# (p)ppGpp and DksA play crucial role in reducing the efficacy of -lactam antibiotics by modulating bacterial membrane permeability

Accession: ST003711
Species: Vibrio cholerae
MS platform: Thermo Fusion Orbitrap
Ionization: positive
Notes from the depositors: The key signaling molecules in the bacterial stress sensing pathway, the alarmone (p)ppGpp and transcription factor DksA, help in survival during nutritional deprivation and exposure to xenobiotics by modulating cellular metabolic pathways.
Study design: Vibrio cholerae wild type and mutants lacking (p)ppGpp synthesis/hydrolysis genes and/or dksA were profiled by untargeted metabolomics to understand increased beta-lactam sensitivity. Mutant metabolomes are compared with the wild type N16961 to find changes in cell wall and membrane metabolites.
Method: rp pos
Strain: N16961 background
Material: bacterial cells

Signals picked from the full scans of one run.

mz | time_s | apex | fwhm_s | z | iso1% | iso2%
95.0605 | 378 | 6.1e3 | 59 | - | - | -
194.1468 | 378 | 5.0e3 | 14 | - | - | -
218.1832 | 378 | 4.8e3 | 75 | - | - | -
189.0158 | 380 | 1.0e4 | 7 | - | - | -
280.9936 | 380 | 8.8e3 | 213 | - | - | -
168.0080 | 380 | 7.2e3 | 165 | - | - | -
392.2878 | 380 | 5.9e3 | 23 | - | - | -
164.1363 | 380 | 5.2e3 | 27 | - | - | -
302.1446 | 380 | 4.6e3 | 9 | - | - | -
429.2345 | 382 | 1.8e4 | 12 | - | - | -
165.0910 | 382 | 1.6e4 | 21 | - | - | -
115.0379 | 382 | 6.3e3 | 18 | - | - | -
211.1329 | 382 | 5.3e3 | 39 | - | - | -
82.9450 | 382 | 5.0e3 | 12 | - | - | -
417.5493 | 384 | 1.8e4 | 11 | - | - | -
421.3222 | 384 | 8.8e3 | 310 | - | - | -
129.0545 | 384 | 8.3e3 | 11 | - | - | -
137.0296 | 384 | 6.4e3 | 75 | - | - | -
215.2005 | 384 | 4.6e3 | 14 | - | - | -
83.0217 | 384 | 3.9e3 | 12 | - | - | -
263.1425 | 386 | 1.5e4 | 7 | - | - | -
333.3000 | 386 | 1.2e4 | 390 | - | - | -
183.1015 | 386 | 1.2e4 | 35 | - | - | -
332.2796 | 386 | 5.6e3 | 7 | - | - | -
284.9286 | 386 | 5.2e3 | 69 | - | - | -
209.1152 | 386 | 4.9e3 | 9 | - | - | -
142.9492 | 386 | 4.8e3 | 21 | - | - | -
169.0858 | 387 | 1.5e4 | 18 | - | - | -
149.9974 | 387 | 1.3e4 | 220 | - | - | -
234.9462 | 387 | 6.0e3 | 80 | - | - | -
112.0758 | 387 | 4.7e3 | 20 | - | - | -
270.2510 | 387 | 4.4e3 | 23 | - | - | -
177.1274 | 387 | 3.7e3 | 16 | - | - | -
181.0287 | 389 | 2.5e4 | 245 | - | - | -
151.0753 | 389 | 6.7e3 | 28 | - | - | -
151.9746 | 389 | 6.1e3 | 90 | - | - | -
265.1547 | 391 | 2.6e4 | 7 | - | - | -
273.0945 | 391 | 2.1e4 | 7 | - | - | -
316.2232 | 391 | 2.0e4 | 9 | - | - | -
169.0859 | 391 | 1.8e4 | 20 | - | - | -
191.0679 | 391 | 1.1e4 | 23 | - | - | -
307.1123 | 391 | 6.3e3 | 53 | - | - | -
131.9614 | 391 | 6.2e3 | 27 | - | - | -
243.1955 | 391 | 6.1e3 | 57 | - | - | -
165.1387 | 391 | 5.9e3 | 59 | - | - | -
674.3721 | 393 | 3.8e4 | 5 | - | - | -
86.0602 | 393 | 8.5e3 | 325 | - | - | -
125.1326 | 393 | 5.6e3 | 28 | - | - | -
280.0967 | 393 | 4.9e3 | 11 | - | - | -
349.1833 | 394 | 4.0e4 | 7 | - | - | -
327.2015 | 394 | 2.9e4 | 7 | - | - | -
150.0059 | 394 | 7.6e3 | 217 | - | - | -
146.0812 | 394 | 7.5e3 | 234 | - | - | -
428.3816 | 394 | 4.1e3 | 12 | - | - | -
116.1071 | 396 | 8.7e3 | 243 | - | - | -
255.1955 | 396 | 5.5e3 | 39 | - | - | -
195.1016 | 396 | 4.7e3 | 18 | - | - | -
185.0057 | 396 | 4.6e3 | 11 | - | - | -
225.1461 | 396 | 4.3e3 | 12 | - | - | -
179.1050 | 396 | 3.9e3 | 14 | - | - | -
131.0017 | 396 | 3.8e3 | 11 | - | - | -
165.0910 | 398 | 1.5e4 | 20 | - | - | -
334.1761 | 400 | 3.4e4 | 7 | - | - | -
173.0795 | 400 | 6.0e3 | 83 | - | - | -
393.2976 | 400 | 5.7e3 | 51 | - | - | -
171.1744 | 400 | 5.1e3 | 28 | - | - | -
189.1122 | 400 | 4.0e3 | 35 | - | - | -
153.0065 | 400 | 4.0e3 | 25 | - | - | -
109.0761 | 402 | 9.7e3 | 287 | - | - | -
193.0835 | 402 | 8.0e3 | 16 | - | - | -
469.0993 | 402 | 6.1e3 | 62 | - | - | -
195.0994 | 402 | 6.1e3 | 151 | - | - | -
235.1904 | 402 | 4.9e3 | 60 | - | - | -
257.1360 | 402 | 4.8e3 | 35 | - | - | -
138.0550 | 403 | 1.5e4 | 14 | - | - | -
207.1591 | 403 | 7.6e3 | 178 | - | - | -
375.0951 | 403 | 5.1e3 | 12 | - | - | -
143.0815 | 403 | 4.9e3 | 12 | - | - | -
117.0741 | 403 | 3.8e3 | 21 | - | - | -
143.0703 | 405 | 2.2e4 | 28 | - | - | -
185.0785 | 405 | 1.3e4 | 14 | - | - | -
225.1483 | 405 | 4.6e3 | 12 | - | - | -
257.2111 | 405 | 4.4e3 | 20 | - | - | -
198.0373 | 405 | 4.4e3 | 20 | - | - | -
328.2232 | 407 | 4.0e4 | 7 | - | - | -
615.3099 | 407 | 2.3e4 | 5 | - | - | -
364.1865 | 407 | 1.9e4 | 7 | - | - | -
255.1721 | 407 | 1.0e4 | 188 | - | - | -
165.0523 | 407 | 1.0e4 | 23 | - | - | -
177.9924 | 407 | 7.4e3 | 25 | - | - | -
302.2074 | 407 | 6.9e3 | 12 | - | - | -
81.0530 | 407 | 6.7e3 | 34 | - | - | -
86.0965 | 407 | 6.5e3 | 12 | - | - | -
136.0758 | 407 | 6.0e3 | 39 | - | - | -
172.1414 | 407 | 6.0e3 | 71 | - | - | -
594.1583 | 407 | 6.0e3 | 25 | - | - | -
241.1799 | 407 | 5.8e3 | 112 | - | - | -
164.9799 | 407 | 5.8e3 | 27 | - | - | -
115.0378 | 407 | 5.3e3 | 32 | - | - | -
193.1224 | 407 | 5.2e3 | 11 | - | - | -
103.0061 | 407 | 5.0e3 | 27 | - | - | -
128.1152 | 407 | 4.9e3 | 30 | - | - | -
159.1128 | 407 | 4.7e3 | 16 | - | - | -
284.9286 | 407 | 4.2e3 | 14 | - | - | -
745.3861 | 409 | 2.5e4 | 5 | - | - | -
288.1919 | 409 | 1.4e4 | 11 | - | - | -
187.0965 | 409 | 7.4e3 | 178 | - | - | -
145.0496 | 409 | 6.9e3 | 146 | - | - | -
213.0006 | 409 | 4.4e3 | 37 | - | - | -
171.0993 | 410 | 1.8e4 | 11 | - | - | -
392.2180 | 410 | 1.7e4 | 5 | - | - | -
161.0122 | 410 | 1.4e4 | 236 | - | - | -
401.2760 | 410 | 1.0e4 | 16 | - | - | -
212.0530 | 410 | 7.6e3 | 34 | - | - | -
226.1591 | 410 | 6.2e3 | 176 | - | - | -
115.0385 | 410 | 6.1e3 | 35 | - | - | -
209.0785 | 410 | 5.7e3 | 20 | - | - | -
250.2013 | 410 | 5.0e3 | 46 | - | - | -
181.0496 | 410 | 4.8e3 | 25 | - | - | -
181.0020 | 412 | 7.5e3 | 218 | - | - | -
112.0758 | 412 | 6.4e3 | 64 | - | - | -
129.0544 | 414 | 8.5e3 | 12 | - | - | -
229.1799 | 414 | 7.3e3 | 199 | - | - | -
280.0967 | 414 | 4.8e3 | 37 | - | - | -
148.9758 | 416 | 3.2e4 | 18 | - | - | -
528.3029 | 416 | 2.8e4 | 9 | - | - | -
155.0703 | 416 | 8.3e3 | 362 | - | - | -
208.1777 | 416 | 6.8e3 | 83 | - | - | -
108.0809 | 416 | 6.6e3 | 101 | - | - | -
172.9775 | 416 | 5.7e3 | 64 | - | - | -
251.2370 | 416 | 4.1e3 | 35 | - | - | -
173.0805 | 417 | 9.8e3 | 30 | - | - | -
247.2268 | 417 | 7.8e3 | 250 | - | - | -
158.0812 | 417 | 5.1e3 | 21 | - | - | -
356.0695 | 417 | 4.7e3 | 21 | - | - | -
518.2818 | 419 | 1.9e4 | 11 | - | - | -
135.0441 | 419 | 1.8e4 | 18 | - | - | -
157.0260 | 419 | 9.5e3 | 12 | - | - | -
195.0629 | 419 | 7.7e3 | 27 | - | - | -
488.2716 | 419 | 7.6e3 | 12 | - | - | -
281.2476 | 419 | 6.7e3 | 119 | - | - | -
134.9587 | 419 | 6.1e3 | 57 | - | - | -
225.0605 | 419 | 5.9e3 | 32 | - | - | -
203.1067 | 419 | 5.5e3 | 16 | - | - | -
242.2196 | 419 | 5.0e3 | 25 | - | - | -
171.1015 | 421 | 1.1e4 | 30 | - | - | -
197.1172 | 421 | 5.2e3 | 14 | - | - | -
129.0539 | 421 | 5.0e3 | 11 | - | - | -
245.1860 | 423 | 3.6e4 | 7 | - | - | -
473.2972 | 423 | 1.5e4 | 5 | - | - | -
227.1642 | 423 | 6.3e3 | 140 | - | - | -
332.2796 | 423 | 4.9e3 | 14 | - | - | -
102.0093 | 423 | 4.7e3 | 48 | - | - | -
277.0960 | 423 | 4.3e3 | 14 | - | - | -
148.9758 | 425 | 3.0e4 | 12 | - | - | -
216.1288 | 425 | 5.9e3 | 30 | - | - | -
307.1122 | 425 | 5.5e3 | 23 | - | - | -
225.1473 | 425 | 4.8e3 | 20 | - | - | -
209.1148 | 426 | 1.7e4 | 12 | - | - | -
167.0680 | 426 | 1.1e4 | 37 | - | - | -
313.2140 | 426 | 6.5e3 | 71 | - | - | -
206.0668 | 426 | 5.8e3 | 69 | - | - | -
252.1887 | 426 | 5.5e3 | 28 | - | - | -
241.9541 | 426 | 4.3e3 | 16 | - | - | -
357.0669 | 426 | 4.3e3 | 18 | - | - | -
151.0749 | 428 | 7.9e3 | 32 | - | - | -
229.1430 | 428 | 4.9e3 | 28 | - | - | -
127.0754 | 430 | 3.8e4 | 60 | - | - | -
165.0910 | 430 | 1.5e4 | 117 | - | - | -
417.2345 | 430 | 8.8e3 | 16 | - | - | -
238.0789 | 430 | 7.2e3 | 192 | - | - | -
257.1363 | 430 | 6.1e3 | 28 | - | - | -
169.0472 | 430 | 5.0e3 | 23 | - | - | -
477.1463 | 432 | 3.0e4 | 291 | - | - | -
171.1015 | 432 | 1.4e4 | 12 | - | - | -
159.1380 | 432 | 5.5e3 | 25 | - | - | -
225.1483 | 432 | 5.1e3 | 14 | - | - | -
516.3024 | 433 | 6.4e3 | 11 | - | - | -
594.1585 | 433 | 5.8e3 | 21 | - | - | -
235.0941 | 435 | 1.7e4 | 9 | - | - | -
520.1393 | 435 | 7.8e3 | 231 | - | - | -
129.0541 | 435 | 6.6e3 | 23 | - | - | -
139.0503 | 435 | 6.2e3 | 67 | - | - | -
144.1020 | 435 | 5.6e3 | 67 | - | - | -
242.2196 | 435 | 5.0e3 | 9 | - | - | -
122.9296 | 435 | 4.8e3 | 14 | - | - | -
311.2557 | 435 | 4.8e3 | 18 | - | - | -
323.1604 | 435 | 4.1e3 | 7 | - | - | -
415.2540 | 437 | 4.0e4 | 11 | - | - | -
244.0945 | 437 | 9.7e3 | 21 | - | - | -
133.9595 | 437 | 5.7e3 | 55 | - | - | -
356.0695 | 437 | 4.9e3 | 19 | - | - | -
284.9286 | 437 | 4.9e3 | 11 | - | - | -
178.0355 | 437 | 4.5e3 | 16 | - | - | -
144.9808 | 437 | 4.5e3 | 16 | - | - | -
528.3029 | 439 | 3.2e4 | 7 | - | - | -
177.9925 | 439 | 5.4e3 | 34 | - | - | -
158.9631 | 439 | 5.4e3 | 12 | - | - | -
219.0275 | 439 | 5.1e3 | 16 | - | - | -
163.0734 | 439 | 4.2e3 | 12 | - | - | -
380.1818 | 441 | 2.9e4 | 7 | - | - | -
394.1975 | 441 | 2.0e4 | 5 | - | - | -
181.0838 | 441 | 6.9e3 | 71 | - | - | -
168.0080 | 441 | 6.8e3 | 30 | - | - | -
119.0856 | 441 | 5.6e3 | 20 | - | - | -
255.1956 | 441 | 5.0e3 | 12 | - | - | -
521.1361 | 441 | 4.9e3 | 27 | - | - | -
141.0911 | 442 | 1.8e4 | 135 | - | - | -
107.9669 | 442 | 1.8e4 | 213 | - | - | -
215.1431 | 442 | 1.4e4 | 12 | - | - | -
118.0686 | 442 | 9.2e3 | 314 | - | - | -
271.1693 | 442 | 8.5e3 | 14 | - | - | -
126.0550 | 442 | 7.3e3 | 62 | - | - | -
213.0733 | 444 | 1.8e4 | 18 | - | - | -
205.0119 | 444 | 1.0e4 | 211 | - | - | -
431.2502 | 444 | 9.7e3 | 27 | - | - | -
159.1128 | 444 | 5.9e3 | 16 | - | - | -
211.2057 | 444 | 5.7e3 | 18 | - | - | -
359.2290 | 446 | 1.6e4 | 18 | - | - | -
203.1642 | 446 | 9.4e3 | 452 | - | - | -
247.0941 | 446 | 8.2e3 | 7 | - | - | -
217.1071 | 448 | 3.4e4 | 9 | - | - | -
225.1121 | 448 | 8.8e3 | 23 | - | - | -
265.1045 | 448 | 7.7e3 | 7 | - | - | -
279.1203 | 448 | 7.3e3 | 20 | - | - | -
129.0544 | 448 | 6.5e3 | 23 | - | - | -
152.0165 | 448 | 6.3e3 | 25 | - | - | -
216.1288 | 448 | 4.9e3 | 21 | - | - | -
193.1223 | 448 | 4.2e3 | 28 | - | - | -
459.2801 | 449 | 3.6e4 | 5 | - | - | -
334.7264 | 449 | 1.7e4 | 11 | 2 | 46 | -
182.0812 | 449 | 1.4e4 | 9 | - | - | -
270.2510 | 449 | 4.7e3 | 14 | - | - | -
374.2286 | 451 | 2.3e4 | 9 | - | - | -
195.0652 | 451 | 1.5e4 | 12 | - | - | -
217.0472 | 451 | 1.5e4 | 11 | - | - | -
136.0757 | 451 | 1.0e4 | 20 | - | - | -
237.1851 | 451 | 5.9e3 | 21 | - | - | -
469.0993 | 451 | 5.5e3 | 27 | - | - | -
135.9999 | 451 | 4.0e3 | 18 | - | - | -
191.0679 | 453 | 1.0e4 | 28 | - | - | -
117.1023 | 453 | 6.5e3 | 149 | - | - | -
141.0659 | 453 | 5.9e3 | 108 | - | - | -
225.1463 | 453 | 4.7e3 | 27 | - | - | -
572.3293 | 455 | 3.1e4 | 7 | - | - | -
123.0805 | 455 | 1.4e4 | 117 | - | - | -
167.0679 | 455 | 6.6e3 | 41 | - | - | -
209.0785 | 455 | 4.9e3 | 27 | - | - | -
425.2758 | 456 | 2.5e4 | 7 | - | - | -
444.2456 | 456 | 1.7e4 | 7 | - | - | -
169.0859 | 456 | 1.5e4 | 83 | - | - | -
153.0911 | 458 | 2.2e4 | 112 | - | - | -
175.0730 | 458 | 1.4e4 | 7 | - | - | -
400.2178 | 458 | 1.2e4 | 7 | - | - | -
167.0227 | 458 | 5.9e3 | 50 | - | - | -
251.2370 | 458 | 5.4e3 | 14 | - | - | -
127.9794 | 458 | 4.7e3 | 18 | - | - | -
148.9757 | 460 | 2.5e4 | 9 | - | - | -
167.1067 | 460 | 2.2e4 | 231 | - | - | -
171.1015 | 460 | 1.3e4 | 28 | - | - | -
179.1047 | 460 | 5.8e3 | 35 | - | - | -
103.0060 | 460 | 4.9e3 | 18 | - | - | -
231.1704 | 462 | 1.6e4 | 7 | - | - | -
262.0745 | 462 | 1.0e4 | 7 | - | - | -
137.0296 | 462 | 7.1e3 | 28 | - | - | -
151.0746 | 462 | 6.4e3 | 12 | - | - | -
134.9587 | 462 | 6.0e3 | 18 | - | - | -
113.0347 | 462 | 5.9e3 | 30 | - | - | -
172.1414 | 462 | 5.2e3 | 43 | - | - | -
169.0472 | 462 | 4.7e3 | 12 | - | - | -
199.0965 | 464 | 6.2e3 | 14 | - | - | -
235.1904 | 464 | 5.6e3 | 30 | - | - | -
163.1118 | 464 | 4.5e3 | 14 | - | - | -
197.0785 | 465 | 3.5e4 | 9 | - | - | -
374.2289 | 465 | 2.0e4 | 11 | - | - | -
546.2772 | 465 | 1.2e4 | 9 | - | - | -
457.2480 | 465 | 1.1e4 | 12 | - | - | -
431.2867 | 465 | 8.0e3 | 16 | - | - | -
394.3470 | 465 | 6.6e3 | 124 | - | - | -
158.0125 | 465 | 4.7e3 | 14 | - | - | -
569.3144 | 467 | 3.2e4 | 5 | - | - | -
547.3326 | 467 | 2.7e4 | 5 | - | - | -
205.0858 | 467 | 1.8e4 | 21 | - | - | -
427.2917 | 467 | 1.4e4 | 12 | - | - | -
157.0859 | 467 | 1.1e4 | 199 | - | - | -
116.0166 | 467 | 6.4e3 | 83 | - | - | -
160.0969 | 467 | 5.2e3 | 25 | - | - | -
177.1122 | 469 | 3.9e4 | 11 | - | - | -
394.1975 | 469 | 2.1e4 | 20 | - | - | -
444.2441 | 469 | 1.6e4 | 7 | - | - | -
153.0063 | 469 | 6.0e3 | 23 | - | - | -
225.1851 | 471 | 7.9e3 | 247 | - | - | -
194.1387 | 471 | 7.9e3 | 7 | - | - | -
238.0790 | 471 | 6.2e3 | 18 | - | - | -
469.0994 | 471 | 5.0e3 | 14 | - | - | -
152.0165 | 471 | 4.8e3 | 30 | - | - | -
185.1900 | 471 | 4.4e3 | 21 | - | - | -
131.1068 | 472 | 2.2e4 | 9 | - | - | -
171.1015 | 472 | 1.1e4 | 25 | - | - | -
218.0281 | 472 | 9.9e3 | 53 | - | - | -
88.0839 | 472 | 8.8e3 | 126 | - | - | -
473.2970 | 472 | 8.6e3 | 11 | - | - | -
105.0731 | 472 | 6.2e3 | 12 | - | - | -
223.0967 | 472 | 5.8e3 | 18 | - | - | -
229.1422 | 472 | 5.1e3 | 14 | - | - | -
193.0835 | 474 | 2.1e4 | 12 | - | - | -
141.0910 | 474 | 1.7e4 | 21 | - | - | -
195.0628 | 474 | 1.4e4 | 12 | - | - | -
207.0992 | 476 | 2.4e4 | 9 | - | - | -
205.0471 | 476 | 2.0e4 | 7 | - | - | -
137.0596 | 476 | 1.1e4 | 20 | - | - | -
167.0693 | 476 | 9.9e3 | 57 | - | - | -
122.0094 | 476 | 9.5e3 | 23 | - | - | -
81.0530 | 476 | 6.8e3 | 73 | - | - | -
471.2815 | 478 | 2.1e4 | 9 | - | - | -
558.8021 | 478 | 2.0e4 | 7 | 2 | 100 | -
271.1177 | 478 | 1.1e4 | 11 | - | - | -
241.1799 | 478 | 5.3e3 | 28 | - | - | -
211.2057 | 478 | 4.7e3 | 18 | - | - | -
247.0941 | 480 | 2.6e4 | 7 | - | - | -
225.1122 | 480 | 1.9e4 | 9 | - | - | -
293.0996 | 480 | 1.7e4 | 11 | - | - | -
181.0837 | 480 | 1.3e4 | 53 | - | - | -
237.1113 | 480 | 5.4e3 | 14 | - | - | -
160.0969 | 480 | 5.0e3 | 12 | - | - | -
253.1073 | 481 | 1.3e4 | 14 | - | - | -
277.2650 | 481 | 1.0e4 | 348 | - | - | -
317.2437 | 481 | 8.3e3 | 11 | - | - | -
163.0732 | 481 | 7.1e3 | 23 | - | - | -
144.1019 | 481 | 5.0e3 | 18 | - | - | -
141.0911 | 483 | 3.6e4 | 14 | - | - | -
347.2042 | 483 | 2.6e4 | 9 | - | - | -
358.2702 | 483 | 1.7e4 | 7 | - | - | -
325.2221 | 483 | 1.5e4 | 7 | - | - | -
136.1050 | 483 | 6.5e3 | 170 | - | - | -
229.1433 | 483 | 6.4e3 | 18 | - | - | -
265.2527 | 483 | 5.7e3 | 12 | - | - | -
185.0806 | 485 | 1.1e4 | 18 | - | - | -
198.0373 | 485 | 6.6e3 | 85 | - | - | -
149.0961 | 487 | 1.9e4 | 11 | - | - | -
165.0758 | 487 | 1.5e4 | 9 | - | - | -
153.0542 | 487 | 1.3e4 | 7 | - | - | -
302.1444 | 487 | 7.1e3 | 80 | - | - | -
116.1071 | 487 | 6.8e3 | 20 | - | - | -
137.0594 | 487 | 6.2e3 | 9 | - | - | -
249.1097 | 487 | 5.9e3 | 7 | - | - | -
142.0350 | 487 | 5.4e3 | 43 | - | - | -
299.1490 | 488 | 3.7e4 | 7 | - | - | -
120.9809 | 488 | 1.8e4 | 252 | - | - | -
520.7950 | 488 | 1.2e4 | 9 | - | - | -
181.0495 | 488 | 8.6e3 | 25 | - | - | -
150.0155 | 488 | 6.8e3 | 60 | - | - | -
306.3004 | 488 | 5.6e3 | 11 | - | - | -
164.1046 | 490 | 2.3e4 | 18 | - | - | -
205.0835 | 490 | 1.6e4 | 9 | - | - | -
523.2726 | 490 | 7.5e3 | 7 | - | - | -
207.1591 | 490 | 6.6e3 | 12 | - | - | -
219.0276 | 490 | 5.8e3 | 46 | - | - | -
207.1017 | 490 | 5.2e3 | 9 | - | - | -
244.2271 | 492 | 1.7e4 | 16 | - | - | -
545.2857 | 492 | 1.3e4 | 7 | - | - | -
542.8080 | 492 | 1.2e4 | 9 | - | - | -
223.1693 | 492 | 8.7e3 | 346 | - | - | -
117.1023 | 492 | 7.0e3 | 30 | - | - | -
212.0530 | 492 | 6.7e3 | 128 | - | - | -
156.1464 | 492 | 5.8e3 | 12 | - | - | -
273.1672 | 494 | 2.5e4 | 16 | - | - | -
564.8211 | 494 | 1.9e4 | 9 | - | - | -
567.2988 | 494 | 1.8e4 | 7 | - | - | -
183.1016 | 494 | 1.8e4 | 98 | - | - | -
545.3172 | 494 | 1.2e4 | 7 | - | - | -
295.1653 | 494 | 1.1e4 | 7 | - | - | -
158.0125 | 494 | 6.9e3 | 43 | - | - | -
265.1046 | 494 | 5.2e3 | 7 | - | - | -
180.1594 | 496 | 2.9e4 | 5 | - | - | -
141.0911 | 496 | 2.5e4 | 20 | - | - | -
229.0505 | 496 | 2.5e4 | 11 | - | - | -
247.0853 | 496 | 2.3e4 | 7 | - | - | -
589.3121 | 496 | 2.0e4 | 11 | - | - | -
205.0472 | 496 | 1.7e4 | 11 | - | - | -
273.0734 | 496 | 1.5e4 | 7 | - | - | -
221.1166 | 496 | 9.0e3 | 37 | - | - | -
207.0685 | 496 | 8.8e3 | 12 | - | - | -
250.2014 | 496 | 7.0e3 | 34 | - | - | -
374.0977 | 496 | 6.7e3 | 30 | - | - | -
201.1122 | 496 | 6.6e3 | 82 | - | - | -
103.0062 | 496 | 5.1e3 | 14 | - | - | -
191.1043 | 497 | 2.9e4 | 11 | - | - | -
586.8342 | 497 | 2.2e4 | 9 | - | - | -
567.3299 | 497 | 1.2e4 | 7 | - | - | -
112.0758 | 497 | 6.5e3 | 30 | - | - | -
167.1067 | 499 | 3.0e4 | 37 | - | - | -
608.8473 | 499 | 2.3e4 | 9 | 2 | 56 | -
223.0940 | 499 | 2.1e4 | 7 | - | - | -
611.3251 | 499 | 2.0e4 | 9 | 2 | 69 | -
589.3430 | 499 | 1.8e4 | 7 | - | - | -
189.0886 | 499 | 1.4e4 | 9 | - | - | -
335.1102 | 499 | 9.3e3 | 27 | - | - | -
630.8602 | 501 | 2.7e4 | 7 | 2 | 55 | -
611.3560 | 501 | 2.1e4 | 7 | 2 | 60 | -
